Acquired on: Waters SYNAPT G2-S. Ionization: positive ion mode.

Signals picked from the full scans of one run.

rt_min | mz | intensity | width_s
0.40 | 638.570 | 1.3e4 | 4
0.40 | 394.748 | 1.3e4 | 9
0.40 | 637.469 | 1.2e4 | 9
0.40 | 630.617 | 1.2e4 | 9
0.40 | 601.517 | 1.2e4 | 7
0.40 | 560.501 | 1.2e4 | 17
0.40 | 569.380 | 1.2e4 | 7
0.40 | 599.501 | 1.2e4 | 5
0.40 | 403.772 | 1.2e4 | 11
0.40 | 675.518 | 1.1e4 | 5
0.40 | 365.265 | 1.1e4 | 15
0.40 | 415.772 | 1.1e4 | 10
0.40 | 383.330 | 1.1e4 | 5
0.40 | 701.409 | 1.1e4 | 4
0.40 | 738.545 | 1.1e4 | 8
0.40 | 535.472 | 1.1e4 | 5
0.40 | 367.336 | 1.0e4 | 6
0.40 | 309.279 | 1.0e4 | 4
0.40 | 563.503 | 1.0e4 | 5
0.40 | 410.761 | 8.8e3 | 11
0.41 | 136.062 | 2.1e5 | 12
0.41 | 336.091 | 2.0e5 | 12
0.41 | 268.104 | 5.7e4 | 13
0.41 | 617.511 | 5.0e4 | 13
0.41 | 123.056 | 3.3e4 | 12
0.41 | 780.591 | 3.3e4 | 9
0.41 | 412.777 | 3.1e4 | 12
0.41 | 589.480 | 2.8e4 | 13
0.41 | 504.344 | 2.7e4 | 15
0.41 | 770.509 | 2.5e4 | 11
0.41 | 398.761 | 2.2e4 | 12
0.41 | 615.495 | 2.1e4 | 13
0.41 | 551.502 | 2.0e4 | 10
0.41 | 515.411 | 1.9e4 | 7
0.41 | 612.551 | 1.9e4 | 9
0.41 | 907.348 | 1.8e4 | 11
0.41 | 690.504 | 1.6e4 | 9
0.41 | 703.546 | 1.5e4 | 5
0.41 | 416.779 | 1.5e4 | 10
0.41 | 625.516 | 1.5e4 | 8
0.41 | 423.768 | 1.5e4 | 12
0.41 | 563.464 | 1.3e4 | 13
0.41 | 585.484 | 1.3e4 | 5
0.41 | 583.468 | 1.3e4 | 4
0.41 | 411.768 | 1.3e4 | 11
0.41 | 537.487 | 1.2e4 | 5
0.41 | 864.643 | 1.2e4 | 4
0.41 | 424.774 | 1.1e4 | 10
0.41 | 395.756 | 1.1e4 | 10
0.41 | 563.539 | 9.5e3 | 8
0.43 | 369.384 | 9.6e4 | 14
0.43 | 168.550 | 7.9e4 | 12
0.43 | 175.033 | 4.0e4 | 12
0.43 | 537.394 | 3.7e4 | 7
0.43 | 137.046 | 3.5e4 | 13
0.43 | 134.072 | 1.6e4 | 9
0.43 | 245.049 | 1.6e4 | 9
0.43 | 414.215 | 1.4e4 | 16
0.43 | 279.160 | 1.1e4 | 17
0.43 | 242.100 | 1.1e4 | 13
0.43 | 386.255 | 9.5e3 | 12
0.45 | 376.259 | 3.3e5 | 13
0.45 | 398.241 | 2.5e5 | 13
0.45 | 98.976 | 2.4e5 | 21
0.45 | 393.287 | 4.7e4 | 13
0.45 | 392.254 | 2.7e4 | 13
0.45 | 324.326 | 2.7e4 | 14
0.45 | 414.236 | 2.3e4 | 14
0.45 | 383.168 | 1.5e4 | 15
0.45 | 343.194 | 1.5e4 | 16
0.45 | 415.211 | 1.2e4 | 13
0.45 | 419.276 | 1.2e4 | 9
0.45 | 387.240 | 1.2e4 | 14
0.45 | 282.279 | 1.2e4 | 16
0.45 | 285.242 | 1.1e4 | 15
0.45 | 367.194 | 1.0e4 | 15
0.45 | 269.174 | 9.9e3 | 7
0.45 | 235.131 | 9.4e3 | 7
0.45 | 158.154 | 8.8e3 | 6
0.45 | 251.126 | 8.7e3 | 8
0.47 | 187.028 | 4.7e5 | 14
0.47 | 381.231 | 7.8e4 | 13
0.47 | 383.247 | 7.1e4 | 23
0.47 | 409.262 | 6.7e4 | 14
0.47 | 339.288 | 6.6e4 | 20
0.47 | 397.203 | 5.8e4 | 12
0.47 | 369.231 | 3.7e4 | 21
0.47 | 425.234 | 3.6e4 | 13
0.47 | 341.305 | 3.5e4 | 23
0.47 | 487.271 | 3.3e4 | 11
0.47 | 411.277 | 3.0e4 | 22
0.47 | 399.218 | 2.9e4 | 21
0.47 | 395.249 | 2.6e4 | 16
0.47 | 319.194 | 2.4e4 | 21
0.47 | 265.253 | 2.3e4 | 17
0.47 | 411.219 | 2.1e4 | 17
0.47 | 313.163 | 2.1e4 | 16
0.47 | 473.255 | 2.0e4 | 11
0.47 | 437.193 | 2.0e4 | 16
0.47 | 131.002 | 2.0e4 | 15
0.47 | 367.215 | 1.8e4 | 13
0.47 | 407.247 | 1.8e4 | 13
0.47 | 335.167 | 1.8e4 | 17
0.47 | 301.141 | 1.8e4 | 17
0.47 | 463.302 | 1.8e4 | 14
0.47 | 371.188 | 1.7e4 | 13
0.47 | 353.199 | 1.6e4 | 16
0.47 | 291.158 | 1.5e4 | 14
0.47 | 409.162 | 1.5e4 | 14
0.47 | 292.202 | 1.5e4 | 5
0.47 | 305.246 | 1.5e4 | 19
0.47 | 773.492 | 1.4e4 | 11
0.47 | 565.364 | 1.4e4 | 20
0.47 | 499.329 | 1.4e4 | 10
0.47 | 269.106 | 1.4e4 | 14
0.47 | 319.224 | 1.4e4 | 16
0.47 | 285.132 | 1.4e4 | 12
0.47 | 321.240 | 1.4e4 | 14
0.47 | 383.188 | 1.3e4 | 8
0.47 | 359.165 | 1.3e4 | 15
0.47 | 393.260 | 1.2e4 | 15
0.47 | 515.303 | 1.2e4 | 7
0.47 | 375.250 | 1.2e4 | 15
0.47 | 237.221 | 1.2e4 | 9
0.47 | 279.232 | 1.2e4 | 7
0.47 | 341.200 | 1.2e4 | 19
0.47 | 290.086 | 1.2e4 | 21
0.47 | 303.229 | 1.1e4 | 21
0.47 | 301.212 | 1.1e4 | 17
0.47 | 199.135 | 1.1e4 | 7
0.47 | 477.316 | 1.1e4 | 8
0.47 | 185.117 | 1.1e4 | 7
0.47 | 327.182 | 1.1e4 | 16
0.47 | 308.197 | 1.0e4 | 7
0.47 | 407.313 | 9.9e3 | 14
0.47 | 247.242 | 9.9e3 | 8
0.47 | 405.297 | 9.8e3 | 19
0.47 | 250.178 | 9.8e3 | 20
0.47 | 357.086 | 9.2e3 | 6
0.47 | 369.172 | 9.2e3 | 7
0.47 | 475.299 | 8.8e3 | 6
0.47 | 277.178 | 8.8e3 | 6
0.47 | 329.245 | 8.7e3 | 14
0.48 | 381.297 | 1.5e5 | 28
0.48 | 379.282 | 1.2e5 | 16
0.48 | 358.073 | 7.2e4 | 15
0.48 | 203.000 | 4.9e4 | 13
0.48 | 471.299 | 4.4e4 | 12
0.48 | 355.215 | 3.9e4 | 17
0.48 | 351.250 | 3.8e4 | 12
0.48 | 443.267 | 3.4e4 | 13
0.48 | 275.080 | 3.4e4 | 11
0.48 | 415.237 | 3.1e4 | 16
0.48 | 325.235 | 3.1e4 | 12
0.48 | 241.082 | 3.0e4 | 14
0.48 | 145.017 | 2.7e4 | 13
0.48 | 401.260 | 2.6e4 | 16
0.48 | 457.282 | 2.4e4 | 10
0.48 | 459.240 | 2.0e4 | 12
0.48 | 299.195 | 2.0e4 | 21
0.48 | 160.990 | 1.9e4 | 18
0.48 | 357.300 | 1.8e4 | 17
0.48 | 449.350 | 1.7e4 | 17
0.48 | 327.227 | 1.7e4 | 30
0.48 | 385.204 | 1.7e4 | 14
0.48 | 425.267 | 1.6e4 | 10
0.48 | 199.072 | 1.6e4 | 14
0.48 | 365.303 | 1.5e4 | 16
0.48 | 367.282 | 1.5e4 | 18
0.48 | 174.969 | 1.4e4 | 14
0.48 | 441.251 | 1.4e4 | 19
0.48 | 193.046 | 1.4e4 | 16
0.48 | 159.032 | 1.4e4 | 17
0.48 | 403.281 | 1.3e4 | 20
0.48 | 311.150 | 1.3e4 | 18
0.48 | 469.283 | 1.2e4 | 6
0.48 | 415.266 | 1.2e4 | 10
0.48 | 429.289 | 1.2e4 | 7
0.48 | 293.208 | 1.2e4 | 7
0.48 | 325.165 | 1.2e4 | 10
0.48 | 339.250 | 1.1e4 | 10
0.48 | 431.208 | 9.3e3 | 7
0.48 | 339.183 | 9.1e3 | 7
0.48 | 311.188 | 8.5e3 | 17
0.52 | 188.985 | 1.7e5 | 21
0.52 | 353.266 | 1.7e5 | 16
0.52 | 205.038 | 1.5e5 | 16
0.52 | 261.065 | 9.8e4 | 17
0.52 | 116.986 | 8.6e4 | 24
0.52 | 132.959 | 3.2e4 | 25
0.52 | 144.995 | 2.3e4 | 23
0.52 | 277.037 | 1.9e4 | 17
0.52 | 253.103 | 1.4e4 | 19
0.52 | 163.028 | 1.3e4 | 15
0.52 | 223.049 | 1.2e4 | 15
0.52 | 186.989 | 1.1e4 | 18
0.52 | 163.019 | 1.1e4 | 18
0.52 | 177.043 | 1.0e4 | 17
0.52 | 513.205 | 1.0e4 | 13
0.52 | 361.166 | 9.6e3 | 9
